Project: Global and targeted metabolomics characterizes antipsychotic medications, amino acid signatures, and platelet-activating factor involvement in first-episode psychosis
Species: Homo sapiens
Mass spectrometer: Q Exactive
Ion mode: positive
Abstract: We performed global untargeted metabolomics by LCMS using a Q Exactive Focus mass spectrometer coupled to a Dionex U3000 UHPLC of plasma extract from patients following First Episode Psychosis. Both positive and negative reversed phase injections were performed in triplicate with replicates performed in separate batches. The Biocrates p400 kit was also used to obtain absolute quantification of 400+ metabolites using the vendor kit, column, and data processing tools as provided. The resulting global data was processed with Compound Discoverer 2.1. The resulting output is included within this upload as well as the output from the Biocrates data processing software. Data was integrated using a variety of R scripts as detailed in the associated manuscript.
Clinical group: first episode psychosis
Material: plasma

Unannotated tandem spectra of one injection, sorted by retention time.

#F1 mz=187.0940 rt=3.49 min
55.935 (100), 56.965 (34), 72.937 (31), 187.094 (26), 57.070 (22), 90.947 (18), 163.940 (13), 56.943 (10), 181.952 (5), 123.945 (4), 71.930 (3), 55.055 (3), 113.964 (3), 59.931 (3), 88.022 (3), 51.023 (3), 153.955 (2), 125.961 (2)

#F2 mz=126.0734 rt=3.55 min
56.965 (100), 84.960 (69), 102.970 (22), 120.981 (11), 71.952 (10), 93.037 (9)

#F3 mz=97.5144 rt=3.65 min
56.965 (100), 55.935 (52), 72.937 (35), 90.948 (19), 53.940 (2), 51.987 (2)

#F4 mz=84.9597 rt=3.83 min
56.965 (100), 84.960 (17), 71.952 (10), 72.760 (3), 61.754 (2)

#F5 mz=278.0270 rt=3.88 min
56.965 (100), 231.995 (43), 250.007 (36), 236.073 (33), 55.935 (20), 91.924 (7), 143.161 (5), 166.046 (5), 166.060 (5), 145.975 (5), 65.012 (4)

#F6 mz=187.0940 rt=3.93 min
55.935 (100), 56.965 (54), 57.070 (36), 187.094 (27), 72.937 (26), 90.948 (21), 163.940 (14), 56.943 (12), 181.951 (10), 59.931 (6), 123.945 (6), 108.958 (5), 113.964 (4), 71.929 (3), 73.992 (3), 95.049 (3), 128.950 (3), 56.935 (3)

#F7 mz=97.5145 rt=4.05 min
56.965 (100), 55.935 (47), 72.937 (33), 90.948 (16), 54.938 (2), 56.943 (2)

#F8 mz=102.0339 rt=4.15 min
56.965 (100), 97.008 (28), 58.066 (14), 84.960 (7), 74.096 (5), 60.958 (4), 65.049 (3), 54.076 (3)

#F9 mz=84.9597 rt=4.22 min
56.965 (100), 84.960 (18), 71.952 (12)

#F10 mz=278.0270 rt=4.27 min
56.965 (100), 250.006 (37), 231.995 (32), 236.072 (23), 55.935 (6), 255.011 (5), 65.046 (4), 238.897 (4), 121.866 (4), 73.992 (4), 54.996 (3), 72.015 (3), 72.937 (3)

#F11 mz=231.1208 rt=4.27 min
231.121 (100), 56.965 (84), 51.023 (9), 153.082 (7), 84.959 (6), 109.058 (6), 53.894 (5)

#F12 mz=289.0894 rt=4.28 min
289.089 (100), 90.977 (14), 220.934 (13), 196.077 (4), 71.951 (3)

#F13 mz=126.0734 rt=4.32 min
56.965 (100), 84.960 (69), 102.970 (22), 93.037 (13), 120.981 (10), 71.952 (10)

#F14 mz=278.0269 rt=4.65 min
56.965 (100), 231.996 (37), 250.006 (36), 236.071 (21), 55.935 (6), 255.011 (6), 73.991 (6), 188.142 (5), 213.983 (5), 141.172 (4), 53.081 (3)

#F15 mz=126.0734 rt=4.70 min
56.965 (100), 84.960 (78), 102.970 (23), 93.037 (15), 71.952 (12), 120.981 (9), 75.026 (2)

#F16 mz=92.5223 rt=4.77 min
60.958 (100), 59.931 (36), 56.965 (33), 62.929 (20), 58.961 (18), 59.961 (5), 78.968 (4), 64.955 (4), 65.039 (4), 50.015 (4), 67.060 (3), 51.023 (3), 61.928 (3)

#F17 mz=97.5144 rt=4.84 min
56.965 (100), 55.935 (31), 72.937 (24), 90.948 (9)

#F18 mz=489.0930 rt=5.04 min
421.106 (100), 62.982 (12), 422.109 (11), 489.093 (11), 144.941 (3), 469.673 (2), 197.914 (2), 163.848 (2), 325.944 (2)

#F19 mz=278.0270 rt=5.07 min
56.965 (100), 250.006 (42), 231.995 (35), 236.072 (18), 255.012 (6), 273.020 (5), 55.935 (4), 72.937 (4), 237.076 (3), 73.992 (3), 74.976 (3), 57.070 (2), 94.983 (2), 73.020 (2)

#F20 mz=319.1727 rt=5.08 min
319.173 (100), 56.965 (38), 89.088 (5), 102.945 (4)

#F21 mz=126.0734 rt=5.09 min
56.965 (100), 84.960 (77), 102.970 (23), 93.037 (17), 71.952 (11), 120.981 (10), 79.021 (3), 126.073 (2), 75.026 (2)

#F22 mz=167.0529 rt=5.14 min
56.965 (100), 84.960 (53), 57.070 (15), 102.970 (14), 120.981 (10), 71.952 (6), 116.966 (4), 63.943 (4), 50.016 (3), 73.992 (2), 92.986 (2), 53.003 (2)

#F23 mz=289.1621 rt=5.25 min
289.163 (100), 90.977 (24), 220.935 (12), 237.019 (6), 264.730 (6), 56.965 (6), 129.984 (6), 101.124 (6), 86.097 (6), 90.931 (5)

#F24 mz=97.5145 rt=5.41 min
56.965 (100), 55.935 (19), 72.937 (18), 90.948 (5)

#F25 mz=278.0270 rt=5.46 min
56.965 (100), 250.006 (51), 231.996 (42), 236.072 (18), 73.992 (10), 255.012 (6), 238.067 (3), 251.964 (3), 103.122 (3), 55.935 (3), 50.993 (2)

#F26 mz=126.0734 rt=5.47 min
56.965 (100), 84.960 (82), 93.037 (23), 102.970 (22), 71.952 (11), 120.981 (10), 75.026 (4)

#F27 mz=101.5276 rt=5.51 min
56.965 (100), 97.008 (12), 67.510 (2)

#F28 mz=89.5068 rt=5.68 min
56.965 (100), 55.935 (21), 72.937 (15), 51.763 (2)

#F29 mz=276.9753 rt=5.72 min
56.965 (100), 231.995 (40), 250.006 (38), 236.072 (27), 91.923 (10), 197.019 (7), 55.935 (5), 255.011 (5), 73.992 (4), 271.052 (3), 72.922 (3), 119.118 (3), 160.211 (3), 121.915 (2), 66.905 (2), 54.052 (2)

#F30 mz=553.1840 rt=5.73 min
553.185 (100), 62.982 (17), 118.972 (14), 103.985 (5), 77.969 (5), 61.974 (5), 162.998 (5), 147.003 (4), 207.024 (2), 91.923 (2), 107.009 (1), 417.359 (1), 131.009 (1), 514.089 (1), 146.903 (1), 258.892 (1), 224.098 (1), 80.116 (1)

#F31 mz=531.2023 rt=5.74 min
531.203 (100), 103.039 (11), 473.201 (7), 62.982 (6), 59.022 (5), 118.972 (3), 103.985 (2), 443.050 (1), 437.096 (1), 230.260 (1), 193.817 (1), 73.877 (1), 181.944 (1), 91.112 (1), 80.937 (1)

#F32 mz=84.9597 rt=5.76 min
56.965 (100), 84.960 (16), 71.952 (11), 55.947 (2), 56.045 (2)

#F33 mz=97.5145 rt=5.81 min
56.965 (100), 55.935 (22), 72.937 (21), 90.948 (7)

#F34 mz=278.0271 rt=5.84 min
56.965 (100), 231.995 (41), 250.006 (39), 236.071 (15), 255.011 (6), 55.935 (4), 73.991 (3), 273.022 (2)

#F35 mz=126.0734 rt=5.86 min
56.965 (100), 84.960 (78), 93.037 (25), 102.970 (23), 71.952 (11), 120.981 (11), 75.026 (5), 79.021 (3), 126.074 (3)

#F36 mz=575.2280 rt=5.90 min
575.229 (100), 103.039 (20), 62.982 (13), 400.295 (4), 147.004 (3), 118.971 (3), 63.914 (3)

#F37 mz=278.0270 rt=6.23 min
56.965 (100), 250.006 (41), 231.995 (38), 236.071 (12), 255.012 (10), 73.991 (9), 213.983 (3), 232.997 (3), 251.009 (2), 55.935 (2), 91.927 (2)

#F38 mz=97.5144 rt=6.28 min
56.965 (100), 55.935 (19), 72.937 (18), 90.948 (6)

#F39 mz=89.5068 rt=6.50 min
56.965 (100), 55.935 (28), 72.937 (15), 62.896 (2), 77.099 (2)

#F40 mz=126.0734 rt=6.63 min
56.965 (100), 84.960 (84), 93.037 (45), 102.970 (23), 71.952 (11), 75.026 (9), 120.981 (8), 79.021 (6), 126.073 (4), 94.036 (3)

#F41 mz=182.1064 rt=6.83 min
56.965 (100), 55.935 (48), 72.937 (37), 113.964 (28), 57.070 (23), 56.943 (16), 90.948 (16), 131.974 (15), 159.969 (11), 141.959 (7), 163.028 (4), 50.016 (4), 95.049 (4), 53.003 (4), 55.055 (3), 51.023 (2), 81.070 (2), 147.033 (2)

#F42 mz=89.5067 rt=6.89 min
56.965 (100), 55.935 (28), 72.937 (26), 62.905 (2)

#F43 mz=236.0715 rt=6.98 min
56.965 (100), 231.995 (30), 236.071 (26), 55.935 (24), 213.923 (8), 219.885 (7), 73.991 (7), 65.962 (6), 91.924 (6), 54.080 (4)

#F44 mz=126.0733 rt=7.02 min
56.965 (100), 84.960 (75), 102.970 (21), 120.981 (11), 93.037 (11), 71.952 (9)

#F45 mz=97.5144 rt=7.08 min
56.965 (100), 55.935 (17), 72.937 (12), 90.948 (7)

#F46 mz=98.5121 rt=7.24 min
56.965 (100), 55.935 (14), 72.937 (11), 61.967 (6)

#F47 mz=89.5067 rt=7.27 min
56.965 (100), 55.935 (29), 72.937 (18), 87.325 (3), 69.763 (2), 71.717 (2), 56.310 (2)

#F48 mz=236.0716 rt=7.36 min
56.965 (100), 231.995 (32), 55.935 (12), 213.922 (9), 73.991 (7), 164.154 (6), 115.150 (5), 111.062 (5), 155.138 (5), 72.937 (5), 57.899 (5)

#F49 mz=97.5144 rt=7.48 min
56.965 (100), 55.935 (15), 72.937 (13), 90.948 (5)

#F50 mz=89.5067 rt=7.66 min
56.965 (100), 55.935 (52), 72.937 (27), 70.061 (3)

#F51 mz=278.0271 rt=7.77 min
56.965 (100), 250.006 (52), 231.995 (51), 236.071 (13), 255.011 (12), 273.022 (6), 74.975 (5), 55.935 (4), 73.991 (4), 213.984 (4), 232.998 (3), 80.948 (3), 92.002 (3), 237.075 (2), 251.009 (2), 149.024 (2)

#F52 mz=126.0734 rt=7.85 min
56.965 (100), 84.960 (64), 102.970 (23), 120.981 (13), 71.952 (11), 93.037 (3)

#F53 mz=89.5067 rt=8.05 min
56.965 (100), 55.935 (43), 72.937 (27), 57.935 (4)

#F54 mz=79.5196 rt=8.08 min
56.965 (100), 53.003 (24), 63.091 (4), 70.853 (3), 52.969 (3)

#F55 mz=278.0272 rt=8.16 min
56.965 (100), 231.995 (51), 250.006 (51), 255.011 (12), 236.072 (11), 273.021 (6), 73.991 (5), 74.975 (4), 213.984 (4), 55.935 (3), 251.010 (3), 237.076 (3), 268.017 (2), 92.002 (2), 232.998 (2)

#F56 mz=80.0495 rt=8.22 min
56.965 (100), 53.003 (37), 80.050 (14), 58.657 (6), 68.249 (6), 60.187 (6)

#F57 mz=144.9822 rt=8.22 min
62.929 (100), 121.966 (37), 56.965 (20), 84.960 (18), 97.008 (14), 122.020 (10), 88.076 (7), 102.970 (6), 58.065 (3), 120.981 (3), 99.080 (2), 71.952 (2), 57.935 (2), 53.003 (2)

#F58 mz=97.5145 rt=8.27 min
56.965 (100), 55.935 (13), 72.937 (10), 90.948 (3)

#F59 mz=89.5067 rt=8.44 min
56.965 (100), 55.935 (49), 72.937 (41), 79.670 (5), 50.879 (5)

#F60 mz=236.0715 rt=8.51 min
56.965 (100), 231.996 (34), 55.935 (21), 196.169 (10), 236.071 (8), 71.098 (5), 219.049 (5), 79.936 (5), 57.070 (4), 81.894 (4)

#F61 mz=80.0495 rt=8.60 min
56.965 (100), 53.002 (41), 80.049 (26), 63.998 (11), 55.038 (6)

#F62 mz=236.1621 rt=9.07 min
56.965 (100), 236.162 (44), 231.995 (25), 73.991 (10), 196.170 (7), 55.935 (6), 51.023 (5), 127.110 (4), 59.913 (3)

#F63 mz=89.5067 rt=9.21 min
56.965 (100), 55.935 (42), 72.937 (29), 57.935 (8), 52.997 (5), 66.980 (5), 80.008 (4)

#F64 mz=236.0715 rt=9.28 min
56.965 (100), 231.995 (26), 196.171 (8), 55.935 (8), 73.991 (6), 55.055 (6), 91.924 (5), 74.975 (4), 153.870 (4), 143.862 (4), 79.054 (4), 85.095 (4), 64.926 (3)

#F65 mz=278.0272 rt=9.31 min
56.965 (100), 231.995 (50), 250.006 (48), 255.011 (11), 236.072 (9), 273.022 (7), 74.975 (5), 73.991 (4), 213.984 (4), 251.008 (3), 232.999 (3), 92.002 (3), 237.075 (2), 55.935 (2), 92.986 (2), 268.017 (2), 51.023 (2)

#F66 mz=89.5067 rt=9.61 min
56.965 (100), 55.935 (36), 72.937 (33), 57.935 (11), 67.901 (5), 63.959 (4)

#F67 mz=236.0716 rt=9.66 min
56.965 (100), 231.994 (25), 55.935 (8), 196.169 (6), 74.975 (5), 133.055 (5), 57.070 (5), 105.095 (5), 54.049 (4)

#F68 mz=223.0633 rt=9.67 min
223.063 (100), 51.940 (61), 79.021 (29), 81.000 (26), 91.057 (25), 200.973 (21), 62.990 (19), 56.965 (19), 155.974 (17), 67.935 (17), 167.189 (16), 132.959 (15), 159.801 (15), 55.935 (14), 95.016 (13)

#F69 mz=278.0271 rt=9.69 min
56.965 (100), 231.995 (51), 250.006 (50), 255.011 (11), 236.072 (8), 273.021 (7), 73.991 (5), 74.975 (5), 213.984 (4), 232.998 (4), 251.008 (3), 92.002 (3), 55.935 (2), 92.986 (2), 51.023 (2)

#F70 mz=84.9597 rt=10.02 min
56.965 (100), 84.960 (12), 53.003 (10), 71.952 (7), 78.909 (6)

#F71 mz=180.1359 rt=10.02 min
56.965 (100), 57.935 (43), 57.070 (23), 116.972 (9), 53.003 (7), 53.939 (6), 51.940 (4), 146.083 (4)

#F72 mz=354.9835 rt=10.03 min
354.984 (100), 59.991 (76), 58.933 (34), 72.081 (14), 116.053 (14), 88.022 (11), 56.965 (10), 179.134 (7), 220.063 (7), 234.939 (6), 54.059 (5)

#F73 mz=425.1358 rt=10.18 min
425.136 (100), 56.965 (16), 86.096 (8), 307.312 (4), 57.037 (3)

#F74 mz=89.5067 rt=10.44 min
56.965 (100), 55.935 (42), 57.935 (22), 72.937 (20)
